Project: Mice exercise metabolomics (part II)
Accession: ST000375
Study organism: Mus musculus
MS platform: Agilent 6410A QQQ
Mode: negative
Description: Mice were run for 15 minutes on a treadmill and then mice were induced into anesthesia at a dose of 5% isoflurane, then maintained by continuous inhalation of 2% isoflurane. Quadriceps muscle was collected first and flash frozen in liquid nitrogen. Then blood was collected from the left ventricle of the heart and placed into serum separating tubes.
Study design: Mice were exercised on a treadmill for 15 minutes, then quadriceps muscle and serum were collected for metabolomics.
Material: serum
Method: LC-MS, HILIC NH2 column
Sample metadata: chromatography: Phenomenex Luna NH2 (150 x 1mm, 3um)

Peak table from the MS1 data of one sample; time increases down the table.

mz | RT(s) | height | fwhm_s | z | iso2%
345.092 | 825 | 1.4e3 | 32 | - | -
195.036 | 825 | 1.2e3 | 33 | - | -
347.090 | 825 | 7.8e2 | 8 | - | -
136.864 | 825 | 7.6e2 | 8 | - | -
332.923 | 825 | 7.5e2 | 5 | - | -
329.098 | 825 | 7.5e2 | 14 | - | -
176.050 | 826 | 1.5e3 | 16 | - | -
290.909 | 826 | 1.2e3 | 44 | - | -
263.055 | 826 | 7.2e2 | 8 | - | -
136.939 | 827 | 1.4e3 | 31 | - | -
136.893 | 827 | 1.2e3 | 38 | - | -
195.908 | 827 | 7.7e2 | 37 | - | -
268.905 | 828 | 1.6e3 | 33 | - | -
488.281 | 828 | 9.0e2 | 23 | - | -
581.366 | 828 | 7.9e2 | 25 | - | -
157.126 | 829 | 2.0e3 | 37 | - | -
880.023 | 829 | 1.1e3 | 36 | - | -
270.903 | 829 | 9.0e2 | 11 | - | -
637.356 | 829 | 7.3e2 | 14 | - | -
172.834 | 830 | 1.6e3 | 40 | - | -
256.238 | 830 | 1.1e3 | 32 | - | -
270.940 | 830 | 8.7e2 | 4 | - | -
336.903 | 831 | 1.7e3 | 17 | - | -
256.240 | 831 | 1.1e3 | 24 | - | -
248.047 | 832 | 1.2e3 | 28 | - | -
515.288 | 832 | 8.2e2 | 23 | - | -
214.917 | 833 | 1.2e3 | 18 | - | -
211.934 | 833 | 1.1e3 | 44 | - | -
470.253 | 833 | 7.6e2 | 9 | - | -
134.868 | 834 | 1.5e3 | 4 | - | -
635.358 | 834 | 1.4e3 | 107 | - | -
327.022 | 834 | 1.3e3 | 10 | - | -
141.022 | 834 | 8.5e2 | 5 | - | -
212.935 | 835 | 9.4e2 | 10 | - | -
170.836 | 836 | 1.6e3 | 34 | - | -
171.141 | 836 | 1.1e3 | 24 | - | -
700.079 | 836 | 7.8e2 | 9 | - | -
326.025 | 837 | 8.3e2 | 20 | - | -
263.055 | 837 | 7.3e2 | 5 | - | -
299.822 | 838 | 1.1e3 | 27 | - | -
272.888 | 838 | 1.0e3 | 41 | - | -
227.206 | 838 | 7.5e2 | 29 | - | -
285.103 | 839 | 1.2e3 | 17 | - | -
311.909 | 839 | 8.7e2 | 20 | - | -
173.959 | 840 | 1.2e3 | 79 | - | -
330.083 | 840 | 7.6e2 | 32 | - | -
274.883 | 840 | 7.5e2 | 31 | - | -
329.095 | 840 | 7.3e2 | 10 | - | -
637.349 | 841 | 8.2e2 | 17 | - | -
433.297 | 842 | 1.4e3 | 57 | - | -
327.019 | 842 | 1.1e3 | 16 | - | -
169.837 | 842 | 7.7e2 | 49 | - | -
212.931 | 843 | 9.8e2 | 13 | - | -
221.844 | 843 | 8.6e2 | 19 | - | -
176.047 | 844 | 1.3e3 | 13 | - | -
219.847 | 844 | 1.3e3 | 48 | - | -
272.885 | 844 | 1.2e3 | 10 | - | -
314.907 | 844 | 9.1e2 | 16 | - | -
470.255 | 845 | 8.3e2 | 10 | - | -
163.841 | 845 | 7.5e2 | 27 | - | -
312.910 | 846 | 2.1e3 | 43 | - | -
263.058 | 846 | 8.3e2 | 14 | - | -
199.176 | 846 | 7.6e2 | 6 | - | -
255.825 | 847 | 1.9e3 | 64 | - | -
366.889 | 847 | 1.4e3 | 36 | - | -
274.055 | 848 | 1.7e3 | 33 | - | -
161.844 | 849 | 1.6e3 | 32 | - | -
201.806 | 849 | 7.4e2 | 14 | - | -
297.825 | 850 | 1.5e3 | 35 | - | -
164.839 | 850 | 1.2e3 | 37 | - | -
290.908 | 850 | 1.0e3 | 9 | - | -
326.031 | 850 | 7.3e2 | 8 | - | -
489.281 | 851 | 1.4e3 | 89 | - | -
171.139 | 851 | 1.0e3 | 7 | - | -
310.904 | 852 | 2.0e3 | 34 | - | -
365.889 | 852 | 8.2e2 | 20 | - | -
461.274 | 853 | 1.1e3 | 46 | - | -
209.071 | 853 | 1.0e3 | 8 | - | -
444.242 | 853 | 8.9e2 | 12 | - | -
449.294 | 853 | 7.2e2 | 15 | - | -
488.287 | 854 | 9.0e2 | 16 | - | -
221.849 | 855 | 7.9e2 | 8 | - | -
505.279 | 855 | 7.5e2 | 25 | - | -
136.943 | 857 | 1.6e3 | 8 | - | -
330.935 | 860 | 1.3e3 | 8 | - | -
132.876 | 860 | 1.1e3 | 7 | - | -
461.275 | 862 | 9.4e2 | 5 | - | -
581.370 | 862 | 7.4e2 | 19 | - | -
172.835 | 863 | 1.3e3 | 11 | - | -
637.350 | 863 | 7.3e2 | 13 | 1 | -
136.938 | 864 | 1.7e3 | 13 | - | -
489.278 | 864 | 1.3e3 | 11 | - | -
211.932 | 864 | 9.9e2 | 7 | - | -
449.291 | 864 | 8.1e2 | 26 | - | -
470.256 | 864 | 7.2e2 | 10 | - | -
433.297 | 865 | 1.4e3 | 8 | - | -
193.059 | 865 | 9.2e2 | 12 | - | -
168.840 | 865 | 9.1e2 | 15 | - | -
263.056 | 865 | 8.0e2 | 6 | - | -
212.932 | 866 | 8.3e2 | 18 | - | -
